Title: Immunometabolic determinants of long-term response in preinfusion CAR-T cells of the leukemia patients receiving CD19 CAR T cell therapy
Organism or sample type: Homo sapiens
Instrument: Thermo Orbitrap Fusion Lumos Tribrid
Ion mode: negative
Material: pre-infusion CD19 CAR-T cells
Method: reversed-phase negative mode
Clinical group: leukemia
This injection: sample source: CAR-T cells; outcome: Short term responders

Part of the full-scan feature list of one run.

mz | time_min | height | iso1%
450.9843 | 9.20 | 6.0e4 | -
494.9902 | 9.20 | 6.0e4 | -
540.9928 | 9.20 | 5.9e4 | -
615.0090 | 9.20 | 5.6e4 | -
443.0337 | 9.20 | 5.3e4 | -
465.0556 | 9.20 | 5.1e4 | -
423.0263 | 9.20 | 4.9e4 | -
562.9954 | 9.20 | 4.6e4 | -
257.0053 | 9.21 | 6.6e4 | -
429.0369 | 9.21 | 5.5e4 | -
171.0079 | 9.21 | 5.3e4 | -
575.0546 | 9.21 | 5.1e4 | -
428.9810 | 9.21 | 4.5e4 | -
101.9339 | 9.21 | 1.1e5 | -
411.0269 | 9.21 | 5.6e4 | -
757.0498 | 9.21 | 5.0e4 | -
832.6057 | 9.21 | 4.8e4 | -
372.1435 | 9.22 | 2.9e5 | 20
178.2932 | 9.22 | 2.1e5 | -
173.9264 | 9.22 | 1.6e5 | -
129.9367 | 9.22 | 1.1e5 | -
254.9876 | 9.22 | 6.1e4 | -
266.9886 | 9.22 | 5.6e4 | -
416.9816 | 9.23 | 5.6e4 | -
353.0241 | 9.23 | 5.5e4 | -
856.6066 | 9.23 | 5.0e4 | -
202.0742 | 9.23 | 4.4e4 | -
421.0295 | 9.24 | 5.8e4 | -
603.0091 | 9.25 | 5.4e4 | -
627.0294 | 9.25 | 4.6e4 | -
202.1055 | 9.27 | 3.6e5 | -
114.9343 | 9.27 | 1.8e5 | -
194.9069 | 9.27 | 8.8e4 | -
707.0535 | 9.27 | 5.6e4 | -
504.9932 | 9.27 | 4.7e4 | -
202.1025 | 9.28 | 3.6e5 | -
389.0233 | 9.28 | 6.0e4 | -
697.0484 | 9.28 | 5.7e4 | -
441.0368 | 9.28 | 4.7e4 | -
242.9876 | 9.28 | 4.7e4 | -
